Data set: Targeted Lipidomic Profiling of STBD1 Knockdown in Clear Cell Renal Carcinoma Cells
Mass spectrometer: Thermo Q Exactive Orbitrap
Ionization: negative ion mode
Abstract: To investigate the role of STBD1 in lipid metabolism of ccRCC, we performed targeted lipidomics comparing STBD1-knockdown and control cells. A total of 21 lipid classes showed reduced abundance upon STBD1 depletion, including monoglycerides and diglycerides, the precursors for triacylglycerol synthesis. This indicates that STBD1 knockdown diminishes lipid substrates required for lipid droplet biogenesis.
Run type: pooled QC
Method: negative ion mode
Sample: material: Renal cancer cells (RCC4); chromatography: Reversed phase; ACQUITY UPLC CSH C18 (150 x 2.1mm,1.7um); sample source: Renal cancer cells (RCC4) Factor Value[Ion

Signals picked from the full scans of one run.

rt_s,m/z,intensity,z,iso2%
1224,401.9257,5.2e4,-,-
1224,309.8953,4.7e4,-,-
1224,263.8898,4.5e4,-,-
1224,357.8782,4.4e4,-,-
1224,221.8422,3.8e4,-,-
1224,271.9214,3.6e4,-,-
1224,425.8656,3.5e4,-,-
1224,764.7710,3.4e4,-,-
1224,493.8530,3.4e4,-,-
1224,561.8405,2.7e4,-,-
1224,629.8279,2.6e4,-,-
1224,308.9087,2.3e4,-,-
1224,565.8348,2.2e4,-,-
1224,258.7740,2.0e4,-,-
1224,222.9694,1.9e4,-,-
1224,300.8848,1.6e4,-,-
1224,572.8343,1.6e4,-,-
1226,374.9069,1.9e5,-,-
1226,238.9316,1.3e5,-,-
1226,636.8282,1.2e5,-,-
1226,367.9068,1.0e5,-,-
1226,570.8376,9.3e4,-,-
1226,503.8821,8.2e4,1,-
1226,308.9165,7.6e4,-,-
1226,435.8943,7.0e4,-,-
1226,638.8251,7.0e4,-,-
1226,706.8129,6.3e4,-,-
1226,299.9193,5.2e4,-,-
1226,762.7738,4.4e4,-,-
1226,512.1671,4.2e4,-,-
1226,595.8601,4.1e4,-,-
1226,842.7875,3.4e4,-,-
1226,390.8706,3.3e4,-,-
1226,201.9404,3.1e4,-,-
1226,497.8475,2.8e4,-,-
1226,731.8335,2.7e4,-,-
1226,265.9509,2.4e4,-,-
1226,652.8015,2.2e4,-,-
1226,317.9271,2.2e4,-,-
1226,554.2139,2.1e4,-,-
1226,799.8219,2.0e4,-,-
1226,216.8794,2.0e4,-,-
1226,832.7587,1.9e4,-,-
1226,765.8045,1.8e4,-,-
1226,249.1001,1.6e4,-,-
1226,697.8150,1.5e4,-,-
1227,239.9492,1.3e5,-,-
1227,439.8888,1.1e5,-,-
1227,704.8155,9.6e4,-,-
1227,772.8030,8.6e4,1,66
1227,376.9037,7.7e4,-,-
1227,248.9837,7.7e4,-,-
1227,537.9015,7.3e4,-,-
1227,840.7912,7.3e4,-,-
1227,469.9135,6.2e4,-,-
1227,605.8900,6.1e4,-,-
1227,571.8694,5.5e4,-,-
1227,908.7774,3.8e4,-,-
1227,775.8311,3.7e4,-,-
1227,526.8554,3.5e4,-,-
1227,241.9463,3.5e4,-,-
1227,978.7617,3.4e4,-,-
1227,387.1147,3.3e4,-,-
1227,1044.7537,2.8e4,-,-
1227,701.8090,2.8e4,-,-
1227,596.8404,2.0e4,-,-
1229,850.8197,1.7e5,1,-
1229,206.9724,1.4e5,-,-
1229,918.8072,1.3e5,1,44
1229,643.8513,1.2e5,-,-
1229,507.8761,1.1e5,-,-
1229,402.8853,1.1e5,-,-
1229,225.8971,1.0e5,-,-
1229,371.9013,8.9e4,-,-
1229,711.8385,7.9e4,1,-
1229,400.9094,7.4e4,-,-
1229,264.0304,7.3e4,-,-
1229,221.0244,7.3e4,-,-
1229,779.8267,7.0e4,-,-
1229,575.8641,5.8e4,-,-
1229,847.8131,5.8e4,-,-
1229,1122.7685,5.7e4,-,-
1229,333.9385,5.0e4,-,-
1229,662.8320,5.0e4,-,-
1229,639.8565,4.7e4,-,-
1229,332.9222,4.7e4,-,-
1229,594.8433,4.3e4,-,-
1229,1190.7555,4.2e4,-,-
1229,203.9407,3.9e4,-,-
1229,458.8680,3.9e4,-,-
1229,816.8255,3.8e4,-,-
1229,247.9827,3.4e4,-,-
1229,1051.7765,3.2e4,-,-
1229,341.1091,3.0e4,-,-
1229,707.8441,2.9e4,-,-
1229,453.9412,2.9e4,-,-
1229,233.9303,2.8e4,-,-
1229,800.8073,2.4e4,-,-
1229,385.9524,2.4e4,-,-
1229,239.9030,2.3e4,-,-
1229,248.8444,1.7e4,-,-
1230,869.7135,1.9e5,-,-
1230,672.8597,1.8e5,-,-
1230,536.8846,1.5e5,-,-
1230,867.7169,1.5e5,1,-
1230,740.8475,1.4e5,-,-
1230,808.8347,1.2e5,1,-
1230,876.8229,1.2e5,1,-
1230,468.8971,1.1e5,-,-
1230,944.8107,9.8e4,1,-
1230,213.8257,8.3e4,-,-
1230,1012.7972,7.4e4,1,-
1230,337.9063,6.7e4,-,-
1230,222.7914,5.8e4,-,-
1230,396.8912,5.4e4,-,-
1230,211.8268,5.1e4,-,-
1230,892.8034,5.1e4,-,-
1230,741.8622,5.0e4,-,-
1230,626.8751,4.0e4,-,-
1230,406.8810,3.9e4,-,-
1230,532.8666,3.2e4,-,-
1230,1056.7814,3.1e4,-,-
1230,960.7874,3.0e4,-,-
1230,800.8488,2.8e4,-,-
1230,884.8133,2.5e4,-,-
1230,936.8256,2.1e4,-,-
1230,756.8257,2.1e4,-,-
1230,241.1081,2.0e4,-,-
1230,430.9261,2.0e4,-,-
1230,206.9422,2.0e4,-,-
1230,256.9551,2.0e4,-,-
1230,843.8198,1.8e4,-,-
1232,1064.8109,1.5e5,-,-
1232,1132.7992,1.0e5,-,-
1232,718.8562,9.2e4,1,-
1232,787.8466,7.7e4,1,-
1232,1200.7868,7.4e4,-,-
1232,753.8539,6.5e4,-,-
1232,821.8417,6.0e4,-,-
1232,922.8181,5.7e4,1,-
1232,1054.7820,5.6e4,-,-
1232,1268.7741,5.1e4,-,-
1232,834.8405,5.0e4,-,-
1232,1080.7844,4.9e4,-,-
1232,673.8759,4.9e4,-,-
1232,566.9019,3.6e4,-,-
1232,362.9405,3.6e4,-,-
1232,1058.7945,3.4e4,1,-
1232,868.8378,3.4e4,-,-
1232,823.8455,3.3e4,-,-
1232,991.8094,3.1e4,-,-
1232,889.8277,3.1e4,-,-
1232,824.8127,2.8e4,1,-
1232,498.9143,2.7e4,-,-
1232,634.8898,2.7e4,-,-
1232,770.8641,2.6e4,-,-
1232,1126.7808,2.1e4,-,-
1232,936.7869,2.0e4,-,-
1234,826.8546,1.1e5,-,-
1234,758.8670,9.7e4,-,-
1234,986.7939,9.1e4,1,63
1234,786.8436,9.0e4,-,-
1234,894.8433,8.5e4,-,-
1234,854.8311,6.9e4,-,-
1234,855.8343,6.2e4,1,-
1234,690.8799,5.6e4,-,-
1234,852.8196,5.4e4,-,-
1234,725.3741,3.2e4,-,-
1234,203.0598,3.1e4,-,-
1234,915.8004,3.1e4,-,-
1234,938.7929,2.8e4,-,-
1234,766.8554,2.4e4,-,-
1234,659.8628,1.9e4,-,-
1234,698.8686,1.7e4,-,-
1235,650.8688,9.5e4,1,-
1235,962.8298,5.3e4,-,-
1235,795.8368,4.2e4,-,-
1235,965.8043,3.6e4,-,-
1235,983.7895,3.4e4,-,-
1235,685.8648,3.2e4,-,-
1235,970.8191,2.9e4,-,-
1235,702.8772,2.5e4,-,-
1235,844.8040,2.4e4,-,-
1235,902.8300,2.4e4,-,-
1235,1274.7308,2.3e4,-,-
1235,828.8274,2.1e4,-,-
1235,790.8247,1.8e4,-,-
1235,898.3216,1.7e4,2,-
1237,1206.7410,4.0e4,-,-
1237,863.8245,3.8e4,2,-
1237,761.8442,3.6e4,-,-
1237,931.8124,3.4e4,-,-
1237,652.8138,3.1e4,-,-
1237,788.7864,3.0e4,-,-
1237,693.8555,2.4e4,-,-
1237,688.8393,2.3e4,-,-
1238,662.8432,1.6e5,-,-
1238,866.8042,1.5e5,1,10
1238,730.8301,1.5e5,-,-
1238,934.7918,1.3e5,1,-
1238,594.8557,1.3e5,-,-
1238,1002.7782,1.0e5,1,-
1238,1070.7657,6.6e4,-,-
1238,829.8291,4.1e4,-,-
1238,924.7623,3.6e4,-,-
1238,897.8191,3.2e4,1,-
1238,727.8498,3.0e4,-,-
1238,720.8005,2.9e4,-,-
1238,678.8163,2.8e4,-,-
1238,992.7501,2.6e4,-,-
1238,516.8381,2.2e4,-,-
1238,1086.7396,2.1e4,-,-
1238,752.8206,1.9e4,1,-
1240,526.8674,1.5e5,-,-
1240,798.8170,1.4e5,1,-
1240,458.8794,1.2e5,-,-
1240,254.9171,9.8e4,-,-
1240,390.8920,9.7e4,-,-
1240,322.9048,9.4e4,-,-
1240,1138.7521,3.8e4,-,-
1240,736.7860,3.6e4,-,-
1240,260.8738,3.5e4,-,-
1240,668.7999,3.1e4,1,-
1240,882.7784,3.1e4,-,-
1240,600.8122,3.1e4,-,-
1240,804.7725,3.1e4,-,-
1240,872.7592,3.0e4,-,-
1240,856.7762,2.9e4,-,-
1240,1008.7318,2.5e4,-,-
1240,328.8613,2.4e4,-,-
1240,746.8040,2.4e4,-,-
1240,656.8280,2.3e4,-,-
1240,396.8485,2.2e4,-,-
1240,542.8416,2.1e4,-,-
1240,448.8509,1.8e4,-,-
1240,1076.7203,1.8e4,-,-
1240,764.8217,1.6e4,-,-
1241,238.8918,4.6e4,-,-
1241,860.7871,2.4e4,-,-
1241,928.7758,2.3e4,-,-
1241,584.8265,2.3e4,-,-
1241,940.7453,2.2e4,-,-
1241,1018.7529,2.1e4,-,-
1241,532.8241,1.8e4,-,-
1241,588.8387,1.5e4,-,-
1243,814.7919,3.3e4,-,-
1243,724.8143,2.4e4,-,-
1243,610.8286,2.2e4,-,-
1245,224.7903,1.5e4,-,-
1246,792.8022,2.0e4,-,-
1248,616.8470,1.7e4,-,-
1255,788.5464,1.6e4,-,-
1301,215.8684,1.7e4,-,-
1390,346.8722,2.9e4,-,-
1390,348.8696,2.4e4,-,-
